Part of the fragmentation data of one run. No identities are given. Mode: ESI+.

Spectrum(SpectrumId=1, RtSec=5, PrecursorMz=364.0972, mz=[98.043, 113.081, 135.044, 136.071, 152.070, 153.059, 225.053, 228.054], I=[8, 6, 10, 6, 100, 11, 8, 7])

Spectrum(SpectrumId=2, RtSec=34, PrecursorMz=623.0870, mz=[289.970, 290.953, 291.963, 311.976, 329.989, 331.983, 351.992, 373.995, 392.010, 394.007, 396.000, 414.014, 416.010, 456.027, 458.023, 476.037, 478.033, 479.028, 540.056, 541.059, 558.068, 623.090], I=[8, 5, 4, 4, 4, 11, 10, 5, 4, 22, 5, 14, 13, 21, 5, 24, 34, 4, 86, 10, 29, 100])

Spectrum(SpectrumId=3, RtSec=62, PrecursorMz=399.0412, mz=[140.085, 158.096, 174.089, 176.107, 188.110, 190.122, 194.122, 202.119, 203.128, 206.124, 220.131, 291.168, 302.144, 309.174, 327.187, 338.175, 345.195, 363.207, 364.203, 381.037, 381.221, 399.046], I=[19, 25, 16, 100, 80, 34, 16, 30, 15, 38, 21, 14, 22, 24, 22, 15, 26, 50, 16, 19, 49, 25])

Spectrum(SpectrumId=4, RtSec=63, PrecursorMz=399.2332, mz=[116.080, 140.082, 152.083, 158.091, 170.101, 174.086, 176.104, 177.112, 188.106, 190.120, 202.123, 206.121, 219.147, 243.148, 261.170, 284.131, 327.184, 345.193, 363.208, 381.038, 381.216, 399.233], I=[10, 9, 10, 32, 7, 10, 100, 8, 72, 8, 34, 37, 7, 14, 8, 9, 28, 11, 13, 8, 20, 84])

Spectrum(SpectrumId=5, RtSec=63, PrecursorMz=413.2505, mz=[114.099, 144.116, 179.141, 198.128, 216.142, 217.144, 232.133, 234.156, 251.186, 306.146, 359.213, 377.224, 395.235, 413.250], I=[5, 4, 5, 27, 100, 13, 5, 23, 6, 8, 5, 14, 15, 24])

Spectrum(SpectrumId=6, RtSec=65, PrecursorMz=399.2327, mz=[110.070, 158.094, 170.097, 174.091, 176.108, 177.112, 184.117, 188.108, 189.111, 190.122, 202.124, 206.122, 219.154, 220.133, 237.165, 243.157, 261.165, 327.187, 345.195, 363.209, 381.226, 399.231], I=[6, 32, 10, 14, 100, 19, 7, 83, 6, 14, 26, 28, 12, 7, 6, 15, 8, 28, 10, 21, 36, 88])

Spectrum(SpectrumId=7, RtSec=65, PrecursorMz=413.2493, mz=[156.118, 198.128, 216.142, 217.143, 232.144, 234.155, 235.157, 377.230, 413.250], I=[5, 17, 100, 15, 9, 40, 4, 12, 20])

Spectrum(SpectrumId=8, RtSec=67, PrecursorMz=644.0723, mz=[122.933, 174.947, 190.930, 191.089, 207.067, 209.066, 234.931, 236.920, 242.945, 258.933, 304.927, 339.114, 339.887, 345.053, 349.020, 353.092, 369.143, 371.094, 408.058, 482.916, 602.082, 644.072], I=[4, 4, 3, 16, 9, 4, 5, 3, 4, 4, 3, 3, 3, 4, 3, 4, 4, 3, 4, 3, 3, 100])

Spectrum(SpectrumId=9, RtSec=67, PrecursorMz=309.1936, mz=[98.107, 110.068, 111.054, 128.081, 130.096, 144.077, 164.119, 180.118, 181.117, 194.133, 198.128, 210.131, 212.146, 216.144, 225.144, 226.146, 228.142, 255.154, 273.168, 274.157, 291.182, 309.192], I=[7, 11, 7, 55, 53, 9, 8, 16, 7, 12, 7, 13, 8, 8, 100, 8, 17, 10, 35, 7, 8, 19])

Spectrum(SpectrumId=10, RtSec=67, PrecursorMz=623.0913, mz=[122.931, 191.092, 242.947, 289.969, 291.962, 331.099, 331.980, 350.002, 351.996, 353.164, 394.008, 414.016, 416.010, 456.027, 458.030, 476.035, 478.032, 479.021, 540.051, 541.050, 558.064, 623.088], I=[7, 22, 8, 9, 7, 7, 10, 8, 12, 7, 19, 20, 16, 25, 7, 27, 29, 8, 95, 15, 39, 100])

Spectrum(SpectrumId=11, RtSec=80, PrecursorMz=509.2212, mz=[191.102, 207.076, 347.168, 348.171, 349.175, 353.167, 359.173, 360.169, 369.149, 371.169, 389.183, 390.183, 391.183, 473.215, 474.219, 475.207, 491.236, 492.240], I=[14, 13, 32, 10, 4, 4, 16, 5, 5, 4, 100, 10, 9, 16, 8, 4, 16, 4])

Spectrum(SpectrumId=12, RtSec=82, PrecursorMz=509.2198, mz=[112.087, 209.158, 227.123, 233.151, 245.106, 264.174, 312.198, 331.184, 345.199, 347.164, 348.177, 359.165, 389.180, 390.179, 396.232, 437.264, 456.268, 473.211, 475.209, 491.237, 492.247, 507.294], I=[9, 7, 7, 8, 10, 9, 7, 13, 7, 21, 10, 14, 100, 8, 7, 7, 9, 24, 7, 19, 7, 14])

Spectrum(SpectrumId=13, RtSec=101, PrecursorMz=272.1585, mz=[110.082, 125.087, 141.122, 152.102, 153.085, 154.089, 167.106, 195.102, 196.109, 213.115, 214.117, 255.138], I=[7, 34, 8, 4, 91, 10, 5, 100, 8, 63, 11, 7])

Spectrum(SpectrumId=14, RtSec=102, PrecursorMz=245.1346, mz=[102.068, 114.106, 118.105, 126.107, 130.067, 131.074, 139.112, 140.089, 148.077, 149.082, 151.108, 153.092, 155.098, 156.121, 165.118, 166.138, 195.103, 199.136, 200.155, 227.135, 228.150, 229.157], I=[30, 10, 9, 14, 50, 11, 9, 14, 33, 11, 9, 11, 9, 63, 12, 9, 9, 12, 15, 12, 100, 19])

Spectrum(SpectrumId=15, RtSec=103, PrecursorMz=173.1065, mz=[98.987, 110.083, 112.092, 115.094, 116.086, 117.088, 127.104, 133.067, 150.087], I=[7, 5, 58, 4, 100, 7, 13, 5, 5])

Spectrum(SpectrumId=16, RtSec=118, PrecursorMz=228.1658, mz=[98.071, 99.067, 107.065, 112.064, 124.090, 141.084, 141.120, 142.126, 143.000, 169.119, 170.124, 184.978, 211.146], I=[15, 16, 4, 5, 5, 22, 78, 6, 4, 100, 11, 4, 5])

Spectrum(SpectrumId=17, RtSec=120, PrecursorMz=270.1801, mz=[98.074, 120.095, 141.085, 164.139, 165.124, 183.137, 210.151, 211.136, 212.140, 236.135], I=[7, 5, 11, 6, 27, 25, 29, 100, 12, 5])

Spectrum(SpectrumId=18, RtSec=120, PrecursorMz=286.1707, mz=[110.085, 112.101, 127.101, 137.094, 138.109, 139.067, 140.065, 154.113, 156.101, 158.118, 175.140, 178.991, 181.120, 182.121, 187.106, 198.148, 208.131, 209.118, 210.122, 221.137, 227.137, 252.146], I=[11, 12, 41, 10, 16, 12, 11, 15, 12, 9, 10, 9, 100, 10, 11, 9, 15, 78, 15, 10, 61, 9])

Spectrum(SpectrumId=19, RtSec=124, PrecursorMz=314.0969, mz=[99.059, 118.101, 125.039, 127.030, 136.037, 149.083, 164.037, 166.043, 166.084, 171.035, 175.014, 178.052, 180.047, 192.056, 193.026, 195.158, 198.055, 207.063, 211.041, 216.068, 253.052, 271.066], I=[9, 100, 14, 17, 21, 7, 11, 7, 12, 8, 9, 11, 13, 9, 14, 7, 24, 22, 14, 76, 23, 9])

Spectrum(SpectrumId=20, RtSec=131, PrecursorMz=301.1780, mz=[127.102, 128.084, 128.108, 141.119, 155.102, 156.104, 168.097, 169.119, 174.105, 182.100, 198.159, 204.134, 208.132, 226.155, 240.148, 243.123, 244.161, 245.163, 254.147, 254.167, 283.192, 284.170], I=[99, 10, 12, 28, 100, 15, 5, 21, 4, 6, 7, 8, 4, 9, 6, 5, 27, 5, 4, 4, 5, 5])

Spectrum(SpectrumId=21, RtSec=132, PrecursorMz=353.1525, mz=[134.078, 145.079, 150.072, 152.053, 152.093, 154.071, 156.086, 166.075, 178.070, 191.091, 194.069, 196.083, 203.093, 223.100, 224.087, 225.116, 251.102, 253.114, 255.130, 269.113, 271.125, 317.137], I=[15, 33, 31, 12, 10, 27, 11, 11, 14, 23, 42, 12, 15, 34, 13, 27, 11, 23, 16, 100, 11, 26])

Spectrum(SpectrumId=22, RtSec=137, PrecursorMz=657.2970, mz=[216.151, 234.165, 244.148, 262.161, 263.164, 280.174], I=[9, 6, 14, 100, 10, 26])

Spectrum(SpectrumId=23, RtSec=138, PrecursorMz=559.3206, mz=[118.101, 216.151, 234.163, 244.149, 262.161, 263.164, 280.176], I=[5, 15, 9, 23, 100, 14, 25])

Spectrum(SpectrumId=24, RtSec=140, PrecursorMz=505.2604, mz=[127.101, 138.072, 155.101, 156.084, 174.099, 189.112, 205.126, 206.126, 207.132, 233.124, 235.137, 253.151, 254.158, 263.137, 271.163, 281.154, 286.179, 421.231, 422.224, 451.243, 452.250, 469.247], I=[23, 18, 23, 17, 27, 21, 100, 14, 12, 52, 67, 98, 18, 19, 18, 25, 34, 50, 20, 16, 11, 13])

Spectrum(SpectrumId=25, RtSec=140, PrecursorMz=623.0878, mz=[267.976, 269.973, 274.970, 289.981, 290.966, 330.003, 331.997, 343.218, 352.007, 354.001, 374.014, 394.024, 414.032, 416.027, 456.047, 458.044, 476.056, 478.053, 479.052, 540.078, 541.080, 558.092], I=[5, 6, 5, 11, 6, 5, 15, 6, 13, 5, 5, 22, 14, 17, 23, 8, 25, 38, 6, 100, 14, 31])

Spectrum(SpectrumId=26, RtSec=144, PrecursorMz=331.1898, mz=[102.064, 116.081, 127.103, 136.093, 141.082, 149.080, 155.100, 157.119, 159.098, 177.106, 180.088, 187.093, 210.147, 216.158, 218.150, 228.121, 234.052, 235.124, 244.128, 246.093, 256.160, 274.179], I=[16, 14, 100, 15, 13, 13, 56, 14, 23, 13, 15, 24, 28, 14, 11, 12, 13, 12, 14, 15, 18, 21])

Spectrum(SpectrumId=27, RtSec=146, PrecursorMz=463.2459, mz=[108.058, 155.101, 166.069, 174.096, 205.124, 208.137, 226.153, 233.124, 235.141, 236.132, 244.159, 253.153, 254.144, 262.160, 263.142, 281.143, 301.192, 304.172, 379.211, 380.217, 409.222, 427.235], I=[11, 25, 15, 11, 100, 14, 10, 34, 29, 14, 30, 36, 14, 9, 10, 10, 12, 14, 96, 16, 25, 11])

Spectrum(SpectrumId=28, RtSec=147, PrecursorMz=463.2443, mz=[127.102, 128.089, 138.070, 141.120, 155.103, 174.097, 184.086, 205.123, 206.127, 233.124, 235.139, 236.134, 244.161, 253.153, 254.153, 263.140, 281.144, 304.171, 379.210, 380.214, 409.226, 427.236], I=[18, 20, 19, 11, 24, 14, 11, 93, 12, 41, 49, 13, 32, 66, 23, 24, 15, 22, 100, 20, 20, 18])

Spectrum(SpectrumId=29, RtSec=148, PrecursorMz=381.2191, mz=[114.104, 120.077, 150.110, 154.110, 180.122, 182.144, 198.100, 198.136, 199.107, 199.138, 203.144, 216.151, 217.159, 234.169, 246.127, 251.171, 279.173, 297.185, 327.201, 345.211, 348.172, 363.227], I=[16, 7, 55, 10, 13, 12, 16, 36, 8, 10, 9, 83, 12, 8, 8, 8, 10, 100, 16, 38, 7, 13])

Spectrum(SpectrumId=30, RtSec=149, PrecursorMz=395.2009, mz=[150.110, 156.121, 162.073, 166.073, 175.145, 180.127, 182.142, 198.120, 198.142, 201.113, 202.097, 212.084, 216.151, 217.148, 233.132, 260.107, 311.167, 312.171, 323.160, 341.189, 359.196, 377.196], I=[100, 11, 7, 9, 9, 23, 10, 10, 34, 10, 19, 17, 74, 13, 8, 8, 84, 17, 15, 14, 43, 11])

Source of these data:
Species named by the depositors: Colostethus panamansis
MS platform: maXis
Sample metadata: setting: dorsal skin; extract: ethyl acetate; medium: R2A broth
Dataset: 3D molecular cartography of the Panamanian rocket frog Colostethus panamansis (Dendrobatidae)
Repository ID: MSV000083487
